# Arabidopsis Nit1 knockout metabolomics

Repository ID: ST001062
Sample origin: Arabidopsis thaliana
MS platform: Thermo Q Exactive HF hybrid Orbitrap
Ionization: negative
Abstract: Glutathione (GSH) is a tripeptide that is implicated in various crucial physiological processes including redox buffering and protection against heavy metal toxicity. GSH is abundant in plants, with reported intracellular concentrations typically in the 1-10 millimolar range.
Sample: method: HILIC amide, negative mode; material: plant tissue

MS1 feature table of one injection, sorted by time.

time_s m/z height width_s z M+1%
401 459.078 3.2e5 2 - -
402 205.839 8.2e5 3 - -
402 207.836 8.1e5 4 - -
402 179.840 4.1e5 1 - -
402 358.994 3.8e5 2 - -
402 181.837 3.7e5 2 - -
402 209.833 3.2e5 4 - -
402 301.073 2.9e5 2 - -
402 125.872 2.6e5 3 - -
403 110.898 1.0e6 2 - -
403 135.920 4.6e5 2 - -
403 353.172 4.3e5 2 - -
403 321.091 3.9e5 2 - -
403 350.073 2.7e5 3 - -
403 162.939 2.6e5 2 - -
403 147.065 2.7e5 2 - -
404 141.066 3.6e6 3 1 6
404 118.930 7.3e5 5 - -
404 463.049 5.6e5 2 1 20
404 219.014 4.4e5 5 - -
404 286.854 2.8e5 3 - -
404 326.172 3.6e5 2 1 15
404 253.002 3.0e5 2 - -
405 203.082 1.9e6 2 1 12
405 287.044 1.5e6 2 1 12
405 327.130 4.9e5 3 1 13
405 371.005 2.9e5 2 - -
405 316.140 2.7e5 2 - -
405 129.962 1.0e6 2 - -
406 248.033 4.0e6 2 1 10
406 124.990 1.5e6 3 - -
406 331.995 3.7e5 2 1 12
406 61.987 4.6e6 6 - -
406 233.078 6.9e5 3 1 11
406 415.956 3.8e5 3 1 12
406 143.045 3.8e5 3 - -
407 378.204 4.7e5 3 1 24
407 739.211 2.7e5 3 1 38
407 128.930 5.2e5 2 - -
407 499.219 4.4e5 2 1 29
407 453.213 4.3e5 2 1 24
408 128.984 7.1e5 2 - -
408 128.951 7.9e5 10 - -
408 343.107 6.2e5 3 1 13
410 128.950 3.4e5 7 - -
411 128.986 9.7e5 7 - -
411 339.109 4.9e5 3 1 15
411 377.064 3.2e5 3 1 12
411 61.987 2.3e6 4 - -
411 128.952 1.1e6 4 - -
412 128.931 1.1e6 3 - -
413 128.933 9.0e5 2 - -
413 214.048 4.1e5 3 - -
414 130.086 1.1e6 2 1 4
414 478.088 6.8e5 2 - -
414 562.050 3.5e5 2 - -
414 128.931 1.4e6 3 - -
415 128.963 1.4e6 10 - -
415 91.002 1.3e6 3 - -
415 128.556 2.6e5 8 - -
415 130.962 2.1e6 9 - -
416 384.839 6.2e5 7 - -
416 300.878 5.9e5 7 - -
416 632.729 2.9e6 7 1 11
416 716.690 1.3e6 5 - -
416 718.689 8.5e5 5 1 12
416 800.652 7.1e5 7 1 22
416 468.801 5.9e5 5 - -
416 552.763 5.8e5 5 - -
416 74.220 4.1e5 8 - -
416 636.725 3.2e5 5 - -
416 884.614 3.1e5 5 1 42
419 352.104 8.2e5 2 1 18
419 220.047 3.9e5 2 - -
419 61.987 1.7e6 2 - -
421 61.987 2.1e6 2 - -
421 91.002 1.5e6 20 - -
421 162.059 2.6e5 3 - -
421 351.156 8.1e5 3 1 19
421 99.008 2.6e5 3 - -
422 181.071 9.4e5 4 1 6
422 325.108 3.0e5 3 1 11
422 327.130 6.8e5 4 1 12
422 389.112 4.0e5 3 1 17
422 277.119 3.6e5 3 1 15
423 341.124 2.7e5 3 1 18
424 214.048 1.0e6 2 1 8
424 130.086 3.5e6 3 1 6
424 351.177 8.5e5 3 1 13
426 351.069 3.2e5 2 1 15
426 313.093 2.9e5 3 1 17
426 359.099 2.7e5 3 1 20
427 61.987 3.0e6 4 - -
427 266.088 1.8e6 8 1 10
427 119.034 1.3e6 10 - -
427 220.082 9.8e5 8 1 9
427 219.014 8.8e5 13 1 9
427 61.987 3.2e6 3 - -
427 158.045 3.1e6 5 - -
427 145.949 6.0e5 7 - -
428 330.120 2.1e6 4 1 14
428 142.998 2.0e6 9 1 6
428 352.104 1.5e6 3 1 19
428 196.028 1.1e6 5 1 5
428 99.008 5.3e5 4 - -
428 414.081 3.3e5 4 1 18
428 371.098 2.6e5 2 1 23
429 189.040 2.2e6 3 1 7
430 113.023 5.5e5 6 - -
430 61.987 2.7e6 3 - -
430 340.126 5.7e5 3 1 12
430 75.007 3.2e5 3 - -
431 341.109 4.1e5 5 1 13
431 61.987 3.8e6 3 - -
431 216.051 4.3e5 4 1 7
432 269.088 1.7e6 3 1 9
432 71.012 8.0e5 8 - -
432 466.169 3.5e5 3 1 20
432 210.044 5.3e5 2 1 7
433 75.007 1.0e6 2 - -
433 329.088 3.2e5 3 1 18
433 133.050 3.4e6 5 - -
433 469.208 3.9e5 2 1 28
433 87.007 3.6e5 4 - -
433 181.071 3.5e5 3 - -
433 112.039 3.3e5 12 - -
433 515.213 3.1e5 2 1 26
434 61.987 4.4e6 3 - -
434 464.073 8.5e5 2 1 14
435 71.013 1.8e6 4 - -
435 101.023 1.1e6 3 - -
435 283.069 4.3e5 3 1 13
435 296.099 3.3e5 5 1 11
436 75.007 1.0e6 3 - -
436 130.957 2.6e5 17 - -
436 215.103 6.4e5 3 1 11
436 129.975 3.4e5 2 - -
437 119.034 1.6e6 5 - -
437 259.049 2.4e6 2 1 7
437 255.072 2.4e6 13 1 8
437 91.002 1.5e6 2 - -
437 155.009 7.2e5 3 1 6
437 78.985 4.9e5 2 - -
437 162.939 4.6e5 14 - -
437 111.019 4.2e5 3 - -
438 87.007 7.1e5 3 - -
438 209.009 4.9e5 3 1 9
438 369.134 2.8e5 3 1 16
438 148.043 2.9e6 3 - -
438 143.034 2.4e6 4 - -
438 142.998 1.3e6 3 - -
438 223.064 8.6e5 8 1 8
438 430.175 2.6e5 2 - -
438 327.130 1.6e6 3 1 15
438 344.120 3.2e5 3 1 14
439 340.125 1.7e6 3 1 14
439 131.034 1.2e6 4 - -
439 149.044 9.6e5 4 - -
439 116.034 4.3e5 3 - -
439 90.026 3.7e5 4 - -
439 129.018 6.0e5 8 - -
439 201.088 5.1e5 3 1 9
439 114.027 2.6e5 6 - -
440 85.028 6.3e5 5 - -
440 219.077 3.5e5 3 - -
440 403.125 4.5e5 3 1 16
441 471.151 3.2e5 5 - -
442 385.114 2.4e6 3 1 19
442 469.076 3.7e5 3 1 15
442 244.119 4.2e6 7 1 13
442 565.178 2.8e6 3 1 26
442 338.110 2.5e6 15 1 27
442 142.998 1.6e6 4 - -
442 194.049 1.0e6 11 - -
442 129.018 8.0e5 3 - -
442 174.076 6.6e5 13 - -
442 112.039 5.7e5 12 - -
442 176.002 5.1e5 5 - -
442 367.105 3.8e5 10 1 13
442 344.099 3.8e5 2 1 17
442 374.112 3.1e5 10 - -
442 264.073 3.0e5 11 - -
442 231.098 2.6e5 2 - -
443 169.040 4.8e5 2 - -
443 214.072 4.7e5 3 - -
443 179.046 2.6e5 6 - -
444 157.061 3.2e5 3 - -
444 131.034 2.2e6 5 - -
444 142.998 1.4e6 2 - -
444 216.036 1.2e6 11 1 4
444 315.072 9.1e5 3 1 16
444 142.050 8.4e5 3 - -
444 322.114 7.7e5 2 1 12
444 87.007 1.4e6 2 1 5
444 85.028 1.2e6 5 - -
444 95.013 7.0e5 6 1 4
444 424.183 4.9e5 8 - -
444 323.080 4.8e5 3 - -
444 233.030 4.0e5 3 - -
444 147.065 3.1e5 19 - -
444 179.101 2.8e5 6 - -
444 353.073 2.7e5 10 - -
445 299.098 3.2e5 9 - -
445 223.025 2.8e5 5 - -
445 213.088 3.0e5 4 - -
446 203.056 3.5e6 3 1 10
446 100.932 1.2e6 18 - -
446 99.008 8.0e5 5 1 5
446 73.028 3.3e5 9 - -
446 356.121 4.0e5 3 - -
447 142.998 1.9e6 3 - -
447 129.018 1.1e6 4 - -
447 154.998 5.5e5 13 - -
447 144.922 3.4e5 17 - -
447 165.040 2.9e5 9 - -
447 326.146 2.7e5 2 - -
447 101.023 4.7e6 9 - -
447 131.034 2.6e6 4 - -
447 149.045 2.2e6 9 1 6
447 340.125 2.2e6 3 1 13
447 87.007 1.7e6 5 - -
447 146.965 9.3e5 8 - -
447 99.008 9.0e5 5 1 5
447 129.975 7.5e5 10 - -
447 125.023 6.0e5 9 1 5
447 383.065 5.0e5 7 - -
447 83.013 3.8e5 9 - -
447 63.991 2.6e5 11 - -
448 193.053 1.9e6 7 1 9
448 202.072 7.4e5 8 - -
448 95.013 7.0e5 4 1 6
448 370.064 3.4e5 6 1 12
448 196.946 2.9e5 7 - -
448 373.118 1.1e6 6 1 12
448 160.007 3.2e5 2 - -
449 313.114 2.7e6 10 1 14
449 330.104 4.8e5 5 - -
449 267.109 2.9e5 3 - -
449 341.109 9.6e5 3 1 17
451 358.099 1.2e6 4 - -
451 129.018 1.1e6 3 - -
451 163.024 7.9e5 14 - -
451 144.077 4.7e5 2 - -
451 209.060 2.9e5 3 - -
451 236.005 1.1e6 3 - -
451 283.078 9.5e5 3 1 10
451 534.019 5.7e5 3 - -
451 518.045 5.0e5 3 1 19
451 223.024 3.9e5 2 - -
451 513.210 3.8e5 3 1 33
451 303.036 3.3e5 3 - -
451 501.162 3.2e5 2 - -
451 115.920 3.0e5 17 - -
451 299.078 2.6e5 3 1 18
451 116.927 2.6e5 3 - -
452 226.996 1.5e6 3 1 10
452 175.060 5.9e5 3 1 11
452 350.073 3.4e5 3 - -
453 133.050 4.2e6 3 - -
453 272.063 2.9e6 2 1 8
453 146.965 1.7e6 5 - -
453 160.061 1.6e6 5 1 6
453 172.061 9.3e5 5 1 8
453 245.043 7.5e5 2 1 7
453 352.125 6.2e5 3 1 16
453 368.120 5.3e5 11 1 15
453 359.099 4.7e5 2 1 17
453 363.116 3.7e5 2 - -
453 208.985 2.6e5 3 - -
453 133.013 1.6e6 1 - -
454 142.998 1.8e6 3 - -
454 234.023 6.5e5 2 - -
454 174.016 5.1e5 2 - -
454 111.008 4.0e5 19 - -
454 341.073 2.7e5 2 - -
455 99.008 9.7e5 4 - -
455 87.007 1.3e6 3 - -
455 316.948 8.9e5 4 - -
455 384.936 5.6e5 3 - -
455 162.048 4.4e5 4 - -
456 248.960 1.7e6 3 - -
456 180.972 1.2e6 4 - -
456 452.923 3.0e5 3 - -
456 143.034 3.2e6 4 - -
456 278.032 1.6e6 5 - -
456 184.058 3.9e5 3 - -
456 384.080 3.6e5 3 - -
456 174.967 2.9e5 4 - -
456 176.020 2.6e5 3 - -
457 504.029 2.4e6 5 1 14
457 196.022 1.1e6 4 - -
457 243.012 9.5e5 5 1 5
457 572.017 4.1e5 5 - -
457 346.019 3.7e5 4 - -
457 182.043 3.0e5 3 - -
457 332.982 2.6e5 5 - -
457 217.033 4.0e6 4 - -
457 181.071 3.2e6 4 1 7
457 129.018 1.3e6 6 - -
457 296.135 1.0e6 4 1 12
457 227.077 3.6e5 4 - -
457 231.048 3.5e5 4 - -
457 83.013 2.9e5 5 - -
458 297.119 3.8e6 3 1 12
458 209.066 3.3e6 5 - -
458 131.034 2.4e6 6 1 5
458 309.113 2.1e6 6 1 18
458 85.028 1.4e6 7 - -
458 116.071 1.2e6 6 - -
458 326.109 1.1e6 3 - -
458 99.008 8.9e5 2 - -
458 182.990 7.4e5 5 - -
458 299.098 6.5e5 7 - -
458 294.120 6.1e5 2 - -
458 95.013 6.1e5 5 - -
458 351.156 6.0e5 7 1 29
458 304.068 5.1e5 5 - -
458 341.109 4.5e5 5 - -
458 125.023 4.2e5 2 - -
458 177.076 3.6e5 3 - -
458 144.037 3.2e5 4 - -
458 109.010 2.9e5 4 - -
458 293.124 2.8e5 5 - -
458 204.087 2.7e5 6 - -
458 323.135 3.4e6 4 1 17
458 422.026 2.8e6 4 1 14
458 168.033 2.5e6 3 - -
458 106.980 1.7e6 6 - -
458 146.045 1.7e6 3 - -
458 133.066 1.5e6 4 - -
458 133.050 1.4e6 3 - -
458 321.080 8.2e5 2 - -
458 313.130 6.6e5 3 - -
458 223.028 5.2e5 5 - -
458 114.055 5.0e5 7 - -
458 390.054 4.9e5 5 - -
458 373.136 3.5e5 5 - -
458 300.070 3.2e5 2 - -
458 361.067 3.1e5 3 - -
458 187.072 3.1e5 4 - -
459 285.083 2.0e6 2 - -
459 234.023 9.2e5 6 - -
459 315.094 7.2e5 3 - -
459 73.028 4.5e5 6 - -
459 426.162 4.1e5 3 - -
459 158.082 3.4e5 4 - -
459 376.038 3.4e5 3 - -
459 403.146 2.9e5 3 - -
459 447.172 1.4e6 3 1 19
459 172.097 1.3e6 5 - -
459 338.110 1.1e6 4 1 21
459 341.073 9.7e5 3 - -
459 320.063 4.3e5 2 - -
459 71.012 4.0e6 2 - -
459 188.056 3.3e6 4 1 9
459 87.007 3.1e6 5 - -
459 238.036 1.9e6 2 - -
459 122.024 1.4e6 2 - -
459 295.067 1.2e6 3 - -
459 195.033 1.2e6 6 - -
459 193.071 9.8e5 4 - -
459 142.050 8.9e5 3 - -
459 221.049 8.8e5 4 - -
459 133.040 8.1e5 2 - -
459 193.035 7.6e5 4 - -
459 167.020 6.4e5 5 - -
459 219.051 5.7e5 3 - -
459 173.045 5.7e5 5 - -
459 189.076 5.3e5 3 - -
459 357.083 5.2e5 2 - -
459 194.049 4.1e5 3 - -
459 111.008 3.7e5 6 - -
459 334.115 3.5e5 2 - -
459 132.029 3.1e5 4 - -
459 424.021 3.1e5 5 - -
459 172.230 2.9e5 2 - -
459 177.886 2.9e5 3 - -
459 202.018 2.8e5 3 - -
459 216.051 2.6e5 2 - -
460 173.008 3.1e6 3 1 8
460 309.047 2.6e6 2 1 10
460 129.018 2.0e6 3 1 4
460 145.013 1.2e6 4 - -
460 351.057 1.2e6 2 - -
460 132.985 1.1e6 3 - -
460 133.019 1.1e6 5 - -
460 133.007 1.0e6 3 - -
460 174.016 8.3e5 4 - -
460 133.008 8.3e5 2 - -
460 355.088 6.0e5 2 - -
460 339.094 4.7e5 3 - -
460 207.033 2.6e5 3 - -
460 159.029 2.6e5 4 - -
460 242.052 2.1e6 4 - -
460 215.032 9.7e5 4 - -
460 72.992 7.0e5 5 - -
460 510.192 3.6e5 4 1 40
461 191.055 4.5e6 5 1 8
461 359.120 4.1e6 4 - -
461 71.013 3.4e6 2 - -
